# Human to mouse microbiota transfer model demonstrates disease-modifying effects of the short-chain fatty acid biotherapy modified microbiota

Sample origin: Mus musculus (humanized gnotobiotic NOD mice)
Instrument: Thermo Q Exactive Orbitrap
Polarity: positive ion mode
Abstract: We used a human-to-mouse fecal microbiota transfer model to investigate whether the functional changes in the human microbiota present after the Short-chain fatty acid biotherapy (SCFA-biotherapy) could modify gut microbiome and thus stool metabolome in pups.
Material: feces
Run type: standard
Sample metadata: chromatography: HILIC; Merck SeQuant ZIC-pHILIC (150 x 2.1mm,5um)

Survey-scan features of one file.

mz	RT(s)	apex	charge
117.0700	1636	2.0e5	-
333.1853	1636	1.6e5	-
171.1384	1636	1.6e5	-
287.0554	1637	6.1e5	-
107.0704	1637	2.4e5	-
115.0868	1637	2.2e5	-
253.2167	1637	2.1e5	-
127.0868	1638	3.5e5	-
168.0694	1638	1.9e5	-
100.0395	1638	1.8e5	-
209.1906	1638	1.7e5	-
123.1170	1638	1.5e5	-
212.1292	1639	5.2e5	-
116.0707	1639	3.3e5	-
236.0734	1639	3.2e5	-
255.2321	1639	2.5e5	-
130.0865	1640	3.3e5	-
142.0866	1640	2.3e5	-
356.2544	1641	5.7e5	-
153.1276	1641	2.8e5	-
236.1648	1642	3.5e5	-
151.0971	1642	3.1e5	-
287.2218	1643	7.2e5	-
449.9134	1643	4.6e5	-
216.2325	1643	4.3e5	-
445.9176	1643	3.8e5	-
255.2076	1643	3.6e5	-
119.0397	1643	3.1e5	-
124.0971	1643	2.9e5	-
226.1804	1644	6.8e5	-
447.9159	1644	6.4e5	-
432.8862	1644	5.9e5	-
217.1804	1644	5.4e5	-
430.8881	1644	5.2e5	-
183.1749	1644	4.8e5	-
244.2278	1644	4.7e5	-
151.0868	1644	3.4e5	-
237.1854	1644	3.1e5	-
303.2072	1644	6.7e5	-
216.1962	1644	5.9e5	-
235.1699	1644	5.5e5	-
109.1014	1644	5.3e5	-
145.0973	1644	5.1e5	-
88.0757	1644	4.8e5	-
310.2426	1644	4.4e5	-
212.1751	1644	3.9e5	-
394.3143	1644	3.9e5	-
285.1821	1644	3.8e5	-
217.1587	1644	3.6e5	-
209.1555	1644	3.6e5	-
129.1276	1644	3.5e5	-
247.1809	1645	7.1e5	-
280.2640	1645	6.6e5	-
310.2011	1645	6.4e5	-
129.1024	1645	6.1e5	-
143.0399	1645	5.8e5	-
155.1070	1645	5.7e5	-
239.1750	1645	5.5e5	-
286.3107	1645	5.4e5	-
117.0911	1645	5.3e5	-
274.1804	1645	5.2e5	-
270.2433	1645	4.9e5	-
193.1339	1645	4.5e5	-
200.1648	1645	4.3e5	-
352.2526	1645	4.3e5	-
158.1179	1645	3.6e5	-
182.1541	1645	3.2e5	-
199.1801	1645	3.1e5	-
151.1119	1645	2.9e5	-
116.1072	1646	7.0e5	-
198.1857	1646	6.5e5	-
156.1022	1646	6.0e5	-
242.1755	1646	4.4e5	-
293.2232	1646	4.4e5	-
356.2796	1646	4.2e5	-
128.1071	1646	4.0e5	-
213.1781	1647	7.4e5	-
370.2333	1647	7.2e5	-
111.1170	1647	6.5e5	-
182.1181	1647	6.4e5	-
308.2802	1647	6.4e5	-
178.0584	1647	6.3e5	-
227.1946	1647	5.6e5	-
100.0758	1647	5.5e5	-
177.1279	1647	5.5e5	-
156.1135	1647	4.9e5	-
205.0865	1647	4.6e5	-
286.2376	1647	4.2e5	-
234.1486	1647	3.3e5	-
228.1496	1648	6.9e5	-
290.1868	1648	6.9e5	-
224.1859	1648	6.3e5	-
286.2015	1648	6.3e5	-
261.1598	1648	6.2e5	-
173.1654	1648	6.1e5	-
240.1598	1648	5.3e5	-
173.1289	1648	5.1e5	-
196.1699	1648	4.8e5	-
259.1691	1648	4.7e5	-
123.1171	1648	4.0e5	-
85.1270	1648	3.9e5	-
113.3347	1649	7.3e5	-
280.1627	1649	6.0e5	-
157.1339	1649	5.4e5	-
222.1857	1649	4.8e5	-
191.1648	1649	4.1e5	-
210.1492	1649	3.4e5	-
202.2170	1650	7.0e5	-
159.1129	1650	6.9e5	-
170.1179	1650	6.0e5	-
169.1339	1650	5.8e5	-
128.0708	1650	5.8e5	-
252.1594	1650	5.5e5	-
97.6839	1650	5.4e5	-
249.2064	1651	6.4e5	-
316.2857	1651	6.0e5	-
163.1332	1651	6.0e5	-
452.3567	1651	5.6e5	-
224.1759	1651	4.6e5	-
149.0599	1651	4.3e5	-
476.3288	1652	7.2e5	-
130.1228	1652	6.4e5	-
156.1386	1653	6.4e5	-
250.1796	1653	3.5e5	-
362.2417	1654	7.0e5	-
680.4531	1654	5.7e5	-
340.4192	1654	5.6e5	-
360.2178	1654	5.1e5	-
416.2988	1655	5.9e5	-
117.0912	1655	5.8e5	-
85.1893	1655	5.1e5	-
92.0427	1655	4.5e5	-
256.2639	1655	3.8e5	-
384.2214	1655	6.9e5	-
504.3070	1655	5.8e5	-
222.1128	1655	5.6e5	-
299.2593	1655	4.9e5	-
195.1232	1656	6.9e5	-
163.1233	1656	3.9e5	-
340.7051	1657	5.7e5	-
210.1494	1657	4.4e5	-
214.2172	1657	3.8e5	-
211.1703	1658	2.8e5	-
116.0708	1658	2.7e5	-
574.4349	1659	6.6e5	-
178.1232	1659	4.7e5	-
191.1647	1660	3.9e5	-
374.2373	1661	5.1e5	-
127.0868	1661	3.7e5	-
199.1802	1662	3.9e5	-
109.1013	1662	3.7e5	-
100.1090	1663	4.0e5	-
151.0969	1663	3.0e5	-
226.1999	1664	5.4e5	-
277.7308	1664	5.3e5	-
152.1074	1665	3.4e5	-
177.1277	1665	3.2e5	-
122.1118	1667	7.4e5	-
253.0470	1667	7.2e5	-
227.2134	1667	6.2e5	-
250.0516	1667	3.9e5	-
105.0818	1667	3.4e5	-
343.3085	1667	7.2e5	-
155.0817	1667	4.8e5	-
123.0935	1667	3.4e5	-
142.0865	1667	2.8e5	-
150.0917	1668	3.6e5	-
250.1190	1669	6.1e5	-
302.5656	1669	5.6e5	-
340.0984	1670	5.0e5	-
329.0063	1670	4.2e5	-
201.2050	1671	3.3e5	-
703.4996	1671	3.2e5	-
340.8174	1673	5.8e5	-
100.1092	1673	3.9e5	-
178.1233	1673	3.4e5	-
195.1024	1674	3.0e5	-
137.0715	1674	2.6e5	-
226.1805	1674	2.5e5	-
294.2071	1676	4.4e5	-
122.0874	1677	5.6e5	-
332.2579	1678	5.1e5	-
165.0662	1678	3.3e5	-
274.9106	1679	3.6e5	-
498.3430	1679	3.3e5	-
88.0758	1679	3.0e5	-
122.0840	1679	5.1e5	-
169.8767	1679	2.4e5	-
119.0688	1680	2.5e5	-
234.9180	1681	7.3e5	-
139.0181	1681	4.1e5	-
680.4533	1681	4.0e5	-
236.0738	1681	3.2e5	-
169.1342	1681	2.4e5	-
122.1059	1682	6.7e5	-
105.0773	1682	3.7e5	-
107.0767	1682	3.0e5	-
241.1548	1682	2.8e5	-
296.9181	1682	2.4e5	-
209.1545	1683	2.4e5	-
